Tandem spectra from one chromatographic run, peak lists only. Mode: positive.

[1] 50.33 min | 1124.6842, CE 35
{"ions": [[863.5521, 2], [864.5507, 1], [898.5408, 2], [899.5946, 1], [948.6167, 1], [949.5940, 1], [994.5762, 8], [995.6057, 6], [1037.6514, 3], [1038.6660, 3], [1061.6849, 1], [1062.7981, 2], [1065.6787, 100], [1066.6282, 88], [1095.6423, 4], [1096.7218, 4], [1105.6614, 21], [1106.6409, 21]]}

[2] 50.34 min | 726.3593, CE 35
{"ions": [[365.2799, 9], [381.4066, 6], [413.3478, 6], [443.2682, 11], [461.0799, 9], [469.2842, 10], [472.4818, 10], [503.2230, 8], [525.6058, 8], [527.5355, 7], [558.8220, 6], [567.4026, 7], [596.5829, 16], [608.3136, 75], [609.3633, 47], [613.4195, 100], [614.4507, 21], [627.3292, 12], [631.0589, 12], [664.4570, 13], [681.7755, 10], [707.3766, 43]]}

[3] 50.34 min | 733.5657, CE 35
{"ions": [[287.2832, 5], [352.0882, 5], [377.8893, 14], [434.2581, 5], [469.5523, 9], [482.1687, 5], [521.3505, 11], [535.2659, 8], [541.3972, 12], [553.6744, 17], [566.4092, 11], [568.3634, 6], [571.0089, 98], [571.6836, 100], [577.2401, 18], [611.3015, 7], [619.3093, 6], [635.3160, 13], [647.2643, 6], [680.7490, 6], [689.3218, 5], [715.3819, 11]]}

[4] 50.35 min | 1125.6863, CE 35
{"ions": [[864.5498, 2], [865.5564, 1], [899.5803, 1], [994.7434, 1], [995.6591, 7], [996.7096, 4], [1038.6792, 2], [1039.7092, 3], [1062.6843, 1], [1063.8464, 1], [1066.6226, 100], [1067.6497, 58], [1096.6323, 3], [1097.6875, 2], [1106.6805, 23], [1107.6433, 16]]}

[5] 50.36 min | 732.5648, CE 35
{"ions": [[552.4457, 9], [570.3563, 100], [714.3631, 2]]}

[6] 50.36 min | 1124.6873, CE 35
{"ions": [[863.4543, 3], [864.4387, 2], [881.4910, 1], [898.5654, 2], [899.5931, 2], [948.6559, 2], [994.5515, 8], [995.6078, 7], [1037.6289, 4], [1038.6443, 3], [1062.6692, 1], [1065.7000, 100], [1066.6361, 94], [1067.6962, 1], [1095.6465, 4], [1096.6687, 3], [1105.6826, 24], [1106.6908, 25]]}

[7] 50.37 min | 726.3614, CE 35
{"ions": [[321.7891, 10], [386.2848, 6], [510.3762, 7], [524.1794, 7], [527.4484, 14], [558.8060, 10], [596.3103, 6], [608.1463, 31], [609.2407, 100], [611.1469, 9], [612.7997, 43], [613.5878, 75], [614.7575, 6], [622.6231, 9], [627.5314, 32], [632.3605, 11], [644.5052, 12], [664.1406, 5], [669.7414, 13], [687.4846, 15], [707.5576, 9], [708.6392, 14]]}

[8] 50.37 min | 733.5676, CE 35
{"ions": [[327.2225, 1], [340.9639, 1], [477.4299, 3], [521.2362, 1], [535.5781, 1], [553.6157, 11], [570.5403, 31], [571.4785, 100], [592.4688, 2], [611.3488, 2], [612.1469, 2], [621.5771, 2], [635.1700, 1], [659.2082, 1], [672.3664, 3], [690.8636, 1], [715.4261, 4]]}

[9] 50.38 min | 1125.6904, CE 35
{"ions": [[863.5566, 1], [864.5752, 1], [865.5332, 2], [899.5576, 2], [995.5723, 6], [996.6333, 4], [1038.8162, 5], [1039.7708, 2], [1062.6294, 1], [1063.6414, 1], [1066.5765, 100], [1067.6361, 79], [1068.6685, 1], [1096.6238, 4], [1097.8132, 2], [1106.6067, 20], [1107.6794, 20]]}

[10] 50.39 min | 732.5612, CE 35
{"ions": [[534.3632, 1], [552.5029, 10], [569.8426, 8], [570.4468, 100], [714.1799, 2]]}

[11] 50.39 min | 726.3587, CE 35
{"ions": [[340.2811, 6], [428.4987, 7], [429.5024, 6], [498.3080, 7], [504.1898, 10], [571.3408, 11], [581.3616, 9], [595.6334, 5], [597.7351, 10], [608.8172, 32], [612.7869, 20], [613.4495, 100], [614.7227, 27], [627.6573, 13], [644.6191, 12], [662.0185, 6], [664.1548, 5], [682.6265, 5], [698.7209, 7], [707.2199, 22], [708.4919, 19], [709.6218, 6]]}

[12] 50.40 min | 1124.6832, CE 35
{"ions": [[863.5459, 3], [864.6505, 2], [882.5577, 1], [898.6302, 2], [948.7194, 1], [994.5607, 7], [995.6956, 7], [1037.6876, 4], [1038.6831, 4], [1061.7615, 1], [1062.7954, 2], [1065.6213, 100], [1066.6624, 94], [1067.6016, 1], [1095.6743, 4], [1096.7396, 3], [1105.6564, 23], [1106.6501, 23]]}

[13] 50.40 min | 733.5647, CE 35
{"ions": [[270.1550, 1], [336.7192, 1], [425.2408, 1], [455.1544, 2], [503.4185, 2], [521.5800, 1], [535.4321, 2], [552.4200, 4], [553.6044, 7], [556.2235, 1], [570.5676, 23], [571.4118, 100], [610.6796, 1], [621.3178, 2], [627.5620, 1], [665.7480, 2], [677.7164, 1], [687.6697, 1], [715.3234, 3], [715.9789, 5]]}

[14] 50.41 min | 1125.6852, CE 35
{"ions": [[864.4125, 1], [865.5371, 1], [882.6688, 1], [899.5197, 1], [994.6573, 1], [995.6643, 6], [996.7396, 5], [1038.7185, 3], [1039.6837, 2], [1062.5815, 2], [1063.6948, 1], [1066.6008, 100], [1067.6433, 67], [1096.5640, 3], [1097.7203, 3], [1106.0525, 3], [1106.6968, 19], [1107.6969, 20]]}

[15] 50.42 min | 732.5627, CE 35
{"ions": [[552.5855, 8], [570.3762, 100], [714.4433, 2]]}

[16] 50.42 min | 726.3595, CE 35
{"ions": [[305.1254, 4], [389.4582, 5], [514.4623, 5], [551.4734, 5], [585.5706, 11], [586.5125, 4], [599.3010, 3], [607.3463, 3], [608.3437, 39], [609.1442, 62], [613.4593, 100], [614.6472, 7], [615.5893, 3], [627.4224, 10], [631.7704, 6], [672.7607, 5], [676.4476, 4], [678.4265, 3], [680.6422, 4], [681.2734, 3], [694.5397, 15], [707.5506, 4]]}

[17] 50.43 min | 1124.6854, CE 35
{"ions": [[863.5088, 2], [864.5408, 2], [898.5846, 1], [899.5873, 2], [948.6954, 1], [994.6173, 5], [995.6971, 6], [1037.7362, 2], [1038.6431, 4], [1061.6896, 1], [1062.7009, 2], [1065.7115, 64], [1066.6516, 100], [1067.4695, 2], [1095.7058, 2], [1096.8079, 3], [1105.7522, 13], [1106.6761, 24]]}

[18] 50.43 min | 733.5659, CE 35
{"ions": [[235.2446, 1], [360.4031, 1], [496.4220, 1], [535.1740, 1], [552.7780, 3], [553.6485, 7], [570.4493, 18], [571.4059, 100], [606.1314, 1], [621.5005, 2], [697.5704, 2], [701.9333, 1], [715.6465, 2], [716.4593, 1]]}

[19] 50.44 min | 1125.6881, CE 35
{"ions": [[864.5266, 2], [865.5701, 2], [882.4120, 1], [899.5939, 2], [949.7535, 1], [950.6748, 1], [994.7872, 1], [995.6377, 5], [996.5715, 7], [1038.6034, 3], [1039.6282, 4], [1063.8447, 2], [1065.9695, 9], [1066.7107, 75], [1067.6707, 100], [1096.9302, 3], [1097.7322, 3], [1106.6763, 16], [1107.7603, 24]]}

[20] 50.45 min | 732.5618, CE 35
{"ions": [[552.5561, 11], [570.3500, 100], [714.4163, 3]]}

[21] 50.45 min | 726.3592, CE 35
{"ions": [[345.1371, 6], [446.5046, 7], [472.3077, 6], [513.4847, 6], [526.4489, 5], [556.6199, 6], [571.4186, 4], [584.4707, 5], [608.4624, 18], [609.4000, 33], [613.5673, 100], [619.4855, 13], [626.8773, 17], [627.5646, 13], [649.7167, 12], [655.3630, 4], [689.6786, 13], [693.8132, 7], [695.7396, 4], [707.5132, 4], [708.3248, 9], [709.1302, 5]]}

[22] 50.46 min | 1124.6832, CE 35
{"ions": [[863.5677, 2], [864.6350, 2], [899.5983, 2], [949.1611, 1], [967.5787, 1], [994.5598, 4], [995.5936, 7], [1037.6532, 2], [1038.6885, 4], [1062.5665, 2], [1065.7097, 50], [1066.6577, 100], [1067.6396, 2], [1095.8616, 2], [1096.6111, 3], [1105.6687, 10], [1106.6213, 28]]}

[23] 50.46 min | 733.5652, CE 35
{"ions": [[535.7380, 1], [552.4620, 2], [553.4304, 7], [570.3422, 18], [571.4256, 100], [635.3019, 1], [715.4658, 3], [716.2029, 1]]}

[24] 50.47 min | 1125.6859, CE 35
{"ions": [[864.5673, 2], [865.5928, 2], [899.5522, 2], [900.5734, 2], [949.7131, 1], [950.7915, 1], [995.5410, 6], [996.5760, 6], [1038.7188, 3], [1039.6780, 4], [1062.7573, 1], [1063.6714, 2], [1066.5842, 94], [1067.6113, 100], [1068.7737, 1], [1096.6221, 3], [1097.7478, 3], [1106.5979, 20], [1107.6277, 26]]}

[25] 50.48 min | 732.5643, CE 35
{"ions": [[534.4119, 1], [552.4262, 9], [570.3383, 100], [714.4564, 2]]}

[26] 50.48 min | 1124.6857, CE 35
{"ions": [[863.4203, 3], [864.4491, 2], [898.4695, 2], [899.7101, 2], [948.6382, 1], [949.5632, 1], [994.6011, 6], [995.6616, 7], [1037.6996, 4], [1038.6484, 3], [1061.7606, 1], [1062.6991, 1], [1065.6597, 89], [1066.6694, 100], [1067.6581, 1], [1095.6477, 4], [1096.7432, 3], [1105.6766, 21], [1106.6414, 26]]}

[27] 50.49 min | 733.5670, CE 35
{"ions": [[535.3268, 1], [552.7361, 6], [553.5397, 8], [570.4901, 32], [571.4024, 100], [715.6057, 4]]}

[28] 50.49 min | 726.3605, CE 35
{"ions": [[349.2385, 10], [350.2172, 5], [381.3920, 5], [389.1520, 6], [425.0023, 3], [487.5321, 3], [513.1962, 7], [517.3268, 7], [529.4232, 4], [595.2650, 4], [607.6973, 12], [608.3159, 100], [609.2053, 63], [609.9250, 4], [613.3047, 84], [614.6114, 12], [627.2693, 5], [679.8554, 5], [691.5690, 4], [696.4050, 6], [707.2382, 24], [708.0059, 19]]}

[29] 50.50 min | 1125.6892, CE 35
{"ions": [[864.5990, 2], [899.5536, 1], [949.7130, 1], [994.7036, 1], [995.6479, 6], [996.5863, 4], [1038.6577, 3], [1039.6500, 2], [1066.6282, 100], [1067.6432, 49], [1096.7170, 4], [1097.7739, 2], [1106.6660, 22], [1107.6968, 15]]}

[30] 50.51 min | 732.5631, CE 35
{"ions": [[534.4724, 1], [552.5168, 10], [570.4456, 100], [714.4383, 2]]}

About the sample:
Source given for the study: Brassica oleracea var. capitata
Instrument: LTQ-FT (Thermo Fisher Scientific)
Sample: tissue: leaf; cultivar: Teruyoshi; organism: Brassica oleracea var. capitata
Project: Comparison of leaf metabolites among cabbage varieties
